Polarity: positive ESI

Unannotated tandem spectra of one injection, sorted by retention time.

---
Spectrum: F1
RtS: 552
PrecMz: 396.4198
mz: [101.071,126.961,133.093,144.107,165.127,175.132,193.125,209.079,215.084,252.179,295.146,325.248,394.216,396.420]
rel: [0.044,0.044,0.047,0.041,0.035,0.045,0.044,0.045,0.035,0.051,0.036,0.057,0.058,1.000]

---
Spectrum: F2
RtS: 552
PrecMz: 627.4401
mz: [99.083,215.145,244.167,267.941,269.936,287.959,437.211,457.997,479.998,541.997,623.622,624.030,625.040,625.489]
rel: [0.066,0.097,0.059,0.072,0.078,0.058,0.066,0.059,0.075,0.091,0.070,1.000,0.116,0.064]

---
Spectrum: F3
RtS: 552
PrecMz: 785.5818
mz: [108.087,117.089,166.129,175.132,215.142,299.219,469.808,543.906,781.598,783.040,783.551,783.598,784.045,785.571]
rel: [0.101,0.268,0.099,0.231,0.146,0.107,0.110,0.135,0.144,0.121,0.124,0.121,0.138,1.000]

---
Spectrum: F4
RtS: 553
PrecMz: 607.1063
mz: [86.094,99.046,108.087,117.090,137.108,175.142,203.145,233.171,279.055,329.230,374.263,597.124,603.445,605.423]
rel: [0.173,0.214,0.439,0.347,0.250,0.352,0.173,0.168,0.403,0.964,0.230,0.179,0.224,1.000]

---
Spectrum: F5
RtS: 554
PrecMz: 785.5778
mz: [137.104,175.135,186.120,273.211,299.174,433.971,653.472,782.047,782.280,782.544,782.648,783.561,783.641,785.574]
rel: [0.041,0.050,0.039,0.039,0.040,0.038,0.040,0.073,0.052,0.079,0.063,0.071,0.050,1.000]

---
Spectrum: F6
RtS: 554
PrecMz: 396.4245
mz: [99.111,111.083,111.118,133.102,143.985,155.096,189.162,200.992,253.148,339.145,358.205,394.219,394.269,396.422]
rel: [0.043,0.062,0.047,0.097,0.049,0.045,0.047,0.045,0.041,0.041,0.041,0.058,0.049,1.000]

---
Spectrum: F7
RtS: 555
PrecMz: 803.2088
mz: [81.029,87.044,115.072,166.140,186.124,221.148,278.234,371.321,517.837,525.352,799.580,800.588,801.565,801.631]
rel: [0.442,0.721,0.346,0.510,0.452,0.394,0.413,0.356,0.452,0.423,0.366,0.529,1.000,0.462]

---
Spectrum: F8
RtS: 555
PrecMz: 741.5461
mz: [118.086,200.125,211.091,237.176,329.173,402.898,485.283,697.793,713.998,736.494,738.388,739.519,739.578,741.548]
rel: [0.113,0.137,0.120,0.189,0.113,0.117,0.120,0.120,0.137,0.117,0.131,0.134,0.189,1.000]

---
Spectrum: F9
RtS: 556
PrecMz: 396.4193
mz: [83.086,93.069,111.045,119.087,147.122,195.052,231.114,267.184,301.294,329.311,379.319,394.233,394.409,396.419]
rel: [0.046,0.054,0.050,0.044,0.068,0.068,0.058,0.062,0.073,0.050,0.048,0.062,0.060,1.000]

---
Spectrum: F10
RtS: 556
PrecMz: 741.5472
mz: [177.120,179.108,243.211,311.293,481.778,551.692,732.139,738.518,739.332,739.426,739.499,739.556,739.605,741.543]
rel: [0.064,0.044,0.046,0.045,0.058,0.045,0.062,0.059,0.049,0.055,0.101,0.087,0.045,1.000]

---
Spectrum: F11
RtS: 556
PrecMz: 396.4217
mz: [83.083,91.060,109.103,145.099,147.115,160.116,187.148,201.162,263.181,275.276,320.152,339.161,394.237,396.419]
rel: [0.053,0.049,0.084,0.075,0.044,0.058,0.042,0.053,0.060,0.046,0.044,0.051,0.055,1.000]

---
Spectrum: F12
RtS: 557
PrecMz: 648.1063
mz: [117.090,137.112,175.120,215.169,233.144,247.829,444.299,525.348,625.557,644.691,645.192,645.516,646.479,648.110]
rel: [0.070,0.070,0.107,0.070,0.083,0.070,0.080,0.080,0.075,0.083,0.107,0.150,0.122,1.000]

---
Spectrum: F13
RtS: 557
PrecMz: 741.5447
mz: [117.092,123.044,155.099,185.140,259.862,273.190,385.730,403.282,469.368,472.358,567.338,634.425,739.472,741.550]
rel: [0.266,0.113,0.100,0.106,0.113,0.103,0.100,0.100,0.100,0.096,0.106,0.103,0.120,1.000]

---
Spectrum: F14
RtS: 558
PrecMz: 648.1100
mz: [108.083,115.079,117.093,166.127,186.128,195.148,215.148,303.214,581.143,644.680,644.940,645.195,645.481,648.109]
rel: [0.133,0.087,0.133,0.134,0.133,0.146,0.095,0.089,0.091,0.146,0.174,0.100,0.165,1.000]

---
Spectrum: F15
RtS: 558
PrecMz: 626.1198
mz: [541.008,622.031,623.032,624.035]
rel: [0.051,0.124,1.000,0.192]

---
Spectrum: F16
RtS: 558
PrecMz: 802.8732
mz: [115.077,195.165,224.172,259.978,331.204,390.258,467.308,706.135,720.532,795.544,799.564,800.589,801.241,802.885]
rel: [0.244,0.148,0.128,0.148,0.176,0.184,0.180,0.152,0.132,0.136,0.148,0.132,0.180,1.000]

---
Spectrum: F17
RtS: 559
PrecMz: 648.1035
mz: [117.088,233.172,247.833,251.124,259.863,273.187,418.287,643.907,644.432,644.935,644.984,645.465,646.499,648.105]
rel: [0.064,0.057,0.078,0.044,0.047,0.058,0.047,0.046,0.084,0.070,0.052,0.089,0.047,1.000]

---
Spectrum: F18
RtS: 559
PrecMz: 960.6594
mz: [197.087,197.135,224.165,312.303,393.336,785.513,793.528,803.213,822.526,909.933,957.173,957.725,958.613,960.661]
rel: [0.127,0.101,0.082,0.095,0.101,0.085,0.092,0.095,0.101,0.085,0.136,0.098,0.101,1.000]

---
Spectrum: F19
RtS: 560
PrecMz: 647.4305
mz: [175.129,183.104,186.127,197.135,227.807,247.830,554.372,622.421,625.791,629.091,644.672,644.934,645.469,647.440]
rel: [0.181,0.226,0.266,0.181,0.192,0.187,0.271,0.215,0.192,0.232,0.305,0.384,0.469,1.000]

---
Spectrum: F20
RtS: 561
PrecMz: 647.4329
mz: [157.103,166.133,215.150,267.122,306.200,387.220,391.197,439.261,503.316,553.360,581.871,609.515,644.681,647.430]
rel: [0.199,0.215,0.220,0.188,0.194,0.296,0.199,0.220,0.199,0.199,0.204,0.253,0.199,1.000]

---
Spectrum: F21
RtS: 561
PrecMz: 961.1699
mz: [159.105,174.066,371.214,459.155,472.786,496.257,669.962,890.609,957.481,957.645,958.201,958.632,959.648,961.169]
rel: [0.074,0.069,0.059,0.062,0.059,0.074,0.069,0.079,0.057,0.069,0.111,0.116,0.371,1.000]

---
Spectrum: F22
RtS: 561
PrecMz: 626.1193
mz: [622.027,623.032,624.035]
rel: [0.153,1.000,0.172]

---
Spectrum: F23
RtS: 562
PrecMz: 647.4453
mz: [101.096,255.162,262.191,263.121,267.179,325.212,331.209,364.249,505.329,612.473,644.934,645.164,645.477,645.530]
rel: [0.534,0.833,0.567,0.584,0.550,1.000,0.617,0.584,0.734,0.633,0.600,0.867,0.667,0.567]

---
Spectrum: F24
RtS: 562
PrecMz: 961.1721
mz: [158.102,233.174,251.145,336.974,358.776,791.536,957.652,958.094,958.172,958.688,959.226,959.620,959.662,961.171]
rel: [0.045,0.045,0.045,0.050,0.050,0.048,0.050,0.046,0.076,0.084,0.095,0.064,0.234,1.000]

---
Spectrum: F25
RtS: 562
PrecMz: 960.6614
mz: [87.033,111.001,177.131,296.171,424.022,469.356,598.439,849.326,902.929,911.635,956.671,958.724,959.151,960.661]
rel: [0.063,0.055,0.067,0.059,0.077,0.065,0.055,0.055,0.061,0.075,0.079,0.075,0.069,1.000]

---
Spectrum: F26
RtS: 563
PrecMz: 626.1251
mz: [541.006,622.026,623.032,624.031]
rel: [0.050,0.164,1.000,0.183]

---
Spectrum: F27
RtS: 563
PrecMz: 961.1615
mz: [262.929,293.135,437.033,601.436,665.434,718.231,757.605,793.553,942.515,957.526,958.764,959.187,959.653,961.163]
rel: [0.036,0.037,0.033,0.034,0.037,0.042,0.034,0.034,0.034,0.057,0.034,0.049,0.124,1.000]

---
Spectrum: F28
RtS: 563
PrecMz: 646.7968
mz: [108.085,117.091,121.085,137.108,175.038,186.124,247.827,327.203,371.219,446.279,542.659,632.428,644.432,644.691]
rel: [0.567,1.000,0.533,0.533,0.500,0.883,0.817,0.683,0.650,0.733,0.583,0.517,1.000,0.767]

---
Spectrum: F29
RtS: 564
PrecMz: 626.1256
mz: [541.009,622.029,623.032,624.033]
rel: [0.042,0.134,1.000,0.212]

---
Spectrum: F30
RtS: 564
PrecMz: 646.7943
mz: [99.080,101.096,117.092,131.074,273.209,325.228,447.283,632.383,644.436,644.489,644.696,644.941,645.191,646.795]
rel: [0.628,0.829,0.757,0.543,0.614,0.557,0.628,0.628,0.971,0.586,0.514,0.657,1.000,0.700]

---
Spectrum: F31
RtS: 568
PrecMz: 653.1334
mz: [81.028,117.092,175.136,186.124,253.848,268.205,279.060,323.084,329.221,353.205,373.252,453.221,651.302,651.420]
rel: [0.215,0.320,0.215,0.514,0.229,0.243,0.430,0.340,0.347,0.229,1.000,0.396,0.229,0.389]

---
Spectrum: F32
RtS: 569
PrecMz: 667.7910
mz: [185.129,215.146,248.163,273.185,318.308,526.355,553.354,585.727,595.060,620.424,665.429,665.523,666.134,667.795]
rel: [0.125,0.167,0.148,0.194,0.118,0.133,0.175,0.145,0.122,0.129,0.433,0.236,0.209,1.000]

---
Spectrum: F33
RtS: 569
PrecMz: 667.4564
mz: [115.072,117.093,242.913,267.177,272.186,286.184,349.250,555.379,604.572,614.632,664.454,665.453,665.547,667.453]
rel: [0.101,0.145,0.076,0.078,0.076,0.082,0.080,0.084,0.088,0.105,0.103,0.227,0.137,1.000]

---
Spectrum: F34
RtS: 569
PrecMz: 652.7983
mz: [116.078,117.090,215.147,262.190,287.185,289.686,301.200,323.088,373.251,387.241,389.253,649.100,649.448,650.450]
rel: [0.309,0.676,0.230,0.186,0.250,0.162,0.260,0.456,0.524,0.181,0.230,0.260,1.000,0.471]

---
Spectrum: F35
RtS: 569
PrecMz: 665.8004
mz: [140.075,157.106,163.056,244.164,260.183,409.291,439.205,453.290,495.256,496.259,636.927,660.500,663.477,665.795]
rel: [0.492,0.651,0.587,1.000,0.476,0.619,0.984,0.540,0.508,0.587,0.460,0.683,0.651,0.508]

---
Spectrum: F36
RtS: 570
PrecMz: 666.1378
mz: [99.085,108.086,117.092,123.080,145.109,158.112,186.125,215.147,227.120,227.809,273.192,508.392,513.857,663.465]
rel: [0.458,0.444,0.806,0.458,0.542,0.417,0.444,0.556,0.597,0.444,0.653,0.458,0.458,1.000]

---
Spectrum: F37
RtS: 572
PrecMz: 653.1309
mz: [81.032,117.092,156.090,166.128,175.132,185.114,206.145,215.153,273.194,367.217,373.258,485.313,650.446,651.332]
rel: [0.504,1.000,0.522,0.425,0.912,0.442,0.469,0.610,0.434,0.442,0.620,0.487,0.664,0.451]

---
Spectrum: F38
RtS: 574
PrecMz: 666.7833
mz: [99.082,244.167,273.176,309.231,360.238,387.254,439.205,495.263,527.340,583.379,663.464,663.762,664.476,666.776]
rel: [0.306,0.173,0.382,0.185,0.179,0.185,0.191,0.301,0.185,0.214,0.382,0.179,0.225,1.000]

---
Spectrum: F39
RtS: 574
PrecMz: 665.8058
mz: [204.155,244.165,302.705,320.174,323.310,325.221,363.913,369.763,411.937,438.296,447.285,496.287,663.463,663.506]
rel: [0.516,0.516,0.750,0.562,0.562,0.609,0.594,0.656,0.547,0.547,0.875,0.547,1.000,0.562]

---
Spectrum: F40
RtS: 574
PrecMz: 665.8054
mz: [99.078,117.090,157.101,227.809,228.816,331.203,399.016,481.471,487.848,495.265,658.519,662.786,663.466,665.804]
rel: [0.279,0.506,0.285,0.215,0.329,0.253,0.222,0.228,0.234,0.234,0.335,0.354,1.000,0.323]

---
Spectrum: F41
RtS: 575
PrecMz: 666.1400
mz: [81.032,117.090,123.040,237.108,239.159,244.170,267.178,344.884,351.243,495.261,496.330,504.331,621.402,664.451]
rel: [0.810,0.848,0.506,0.418,0.418,0.823,0.658,0.405,0.468,0.570,1.000,0.620,0.443,0.583]

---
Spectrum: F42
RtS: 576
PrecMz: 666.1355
mz: [81.031,117.090,157.122,215.146,233.170,409.268,445.278,607.403,612.421,637.913,648.646,662.461,663.457,666.137]
rel: [0.646,1.000,0.448,0.500,0.719,0.417,0.458,0.458,0.698,0.385,0.562,0.458,0.833,0.812]

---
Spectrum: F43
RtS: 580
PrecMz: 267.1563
mz: [82.065,85.064,85.102,98.986,111.113,123.041,149.095,162.100,169.088,186.103,187.151,249.154,265.139,267.157]
rel: [0.060,0.058,0.080,0.073,0.050,0.053,0.093,0.060,0.106,0.050,0.058,0.075,0.063,1.000]

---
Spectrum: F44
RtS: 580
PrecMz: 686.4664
mz: [98.105,99.080,117.089,186.129,244.160,302.211,409.275,475.820,580.305,584.639,672.478,683.497,684.469,686.464]
rel: [0.063,0.087,0.181,0.081,0.075,0.097,0.075,0.067,0.085,0.065,0.065,0.087,0.133,1.000]

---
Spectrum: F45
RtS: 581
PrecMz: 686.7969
mz: [209.082,248.167,380.263,403.244,467.312,490.363,560.346,563.380,683.338,683.533,684.474,684.598,684.716,686.800]
rel: [0.086,0.121,0.110,0.129,0.086,0.088,0.096,0.142,0.110,0.096,0.172,0.099,0.094,1.000]

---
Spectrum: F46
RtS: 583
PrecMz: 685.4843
mz: [100.078,115.074,157.105,190.901,235.056,255.159,327.136,334.213,399.222,403.234,409.260,516.354,544.378,683.544]
rel: [0.534,0.438,0.466,0.411,0.411,0.452,0.425,0.411,0.630,0.616,0.959,0.438,0.438,1.000]

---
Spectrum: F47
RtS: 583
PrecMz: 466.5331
mz: [165.132,169.193,180.100,184.973,205.078,271.317,295.160,298.122,316.065,412.129,414.807,464.316,464.398,466.535]
rel: [0.051,0.032,0.053,0.045,0.037,0.045,0.047,0.039,0.034,0.040,0.040,0.058,0.056,1.000]

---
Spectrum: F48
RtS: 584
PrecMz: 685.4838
mz: [117.092,209.076,210.900,217.113,264.164,305.865,329.880,342.721,403.249,488.325,526.017,545.365,683.547,685.484]
rel: [0.595,0.743,0.554,0.500,0.662,0.865,0.527,0.473,1.000,0.608,0.500,0.959,0.838,0.473]

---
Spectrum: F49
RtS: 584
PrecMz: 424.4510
mz: [90.065,139.112,163.002,195.097,200.034,200.200,214.985,223.083,256.284,257.083,315.265,366.378,377.978,424.451]
rel: [0.045,0.064,0.043,0.041,0.041,0.034,0.050,0.052,0.075,0.045,0.039,0.046,0.041,1.000]

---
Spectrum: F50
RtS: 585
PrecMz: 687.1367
mz: [117.090,233.177,247.832,302.212,332.168,351.231,380.245,683.519,684.532,684.604,684.988,685.470,685.536,687.134]
rel: [0.061,0.050,0.041,0.032,0.030,0.037,0.039,0.074,0.054,0.039,0.044,0.101,0.052,1.000]

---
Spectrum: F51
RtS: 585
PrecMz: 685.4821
mz: [87.044,186.129,215.147,273.866,306.208,389.255,418.308,526.357,569.700,681.472,682.507,683.542,683.614,685.479]
rel: [0.260,0.253,0.486,0.260,0.282,0.338,0.260,0.246,0.246,0.232,0.282,1.000,0.324,0.408]

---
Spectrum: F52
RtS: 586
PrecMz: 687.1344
mz: [108.086,117.089,157.100,186.123,233.176,438.281,677.677,683.542,684.543,684.704,685.425,685.551,685.586,687.135]
rel: [0.025,0.029,0.036,0.033,0.032,0.030,0.025,0.094,0.065,0.056,0.066,0.059,0.034,1.000]

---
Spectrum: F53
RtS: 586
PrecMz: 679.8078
mz: [118.091,206.141,215.146,244.173,267.179,301.202,438.281,554.365,676.403,676.789,677.123,677.203,677.456,677.784]
rel: [0.157,0.191,0.191,0.224,0.341,0.151,0.144,0.184,0.211,0.746,1.000,0.191,0.565,0.241]

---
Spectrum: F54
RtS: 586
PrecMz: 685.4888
mz: [117.093,175.130,186.126,215.146,305.870,371.234,621.385,661.458,670.944,677.432,681.713,683.332,683.544,685.489]
rel: [0.248,0.163,0.152,0.141,0.211,0.141,0.174,0.185,0.167,0.148,0.233,0.215,1.000,0.193]

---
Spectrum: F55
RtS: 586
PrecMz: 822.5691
mz: [117.097,211.092,215.155,273.182,487.322,774.089,781.475,809.739,818.570,819.645,820.303,820.582,821.006,822.566]
rel: [0.144,0.092,0.100,0.205,0.172,0.087,0.095,0.087,0.095,0.085,0.085,0.133,0.108,1.000]

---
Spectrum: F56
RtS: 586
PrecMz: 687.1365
mz: [99.078,115.075,117.089,247.829,267.171,273.183,322.204,496.324,683.557,684.552,684.791,685.154,685.426,687.136]
rel: [0.044,0.038,0.041,0.056,0.052,0.037,0.037,0.039,0.048,0.052,0.048,0.057,0.056,1.000]

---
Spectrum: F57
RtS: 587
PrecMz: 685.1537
mz: [108.087,117.096,186.118,209.074,247.830,402.951,681.467,681.804,681.949,683.200,683.302,683.477,683.546,683.588]
rel: [0.295,0.302,0.295,0.318,0.434,0.341,0.527,0.488,0.457,0.302,0.302,1.000,0.426,0.388]

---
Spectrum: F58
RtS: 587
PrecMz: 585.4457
mz: [80.950,89.057,117.957,151.081,179.181,372.963,383.199,475.264,475.997,558.021,582.894,583.210,583.278,585.444]
rel: [0.183,0.090,0.081,0.096,0.087,0.090,0.099,0.168,0.090,0.353,0.087,0.108,0.093,1.000]

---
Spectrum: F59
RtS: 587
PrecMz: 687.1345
mz: [117.092,186.125,215.147,244.168,273.190,305.878,325.224,683.544,684.570,685.137,685.433,685.494,685.561,687.137]
rel: [0.086,0.042,0.033,0.027,0.031,0.048,0.026,0.030,0.027,0.039,0.067,0.028,0.030,1.000]

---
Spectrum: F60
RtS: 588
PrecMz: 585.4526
mz: [80.949,117.958,131.956,147.049,155.088,199.173,215.021,267.942,351.011,393.967,466.242,558.014,570.263,585.446]
rel: [0.049,0.049,0.064,0.053,0.062,0.049,0.068,0.049,0.068,0.064,0.055,0.365,0.068,1.000]
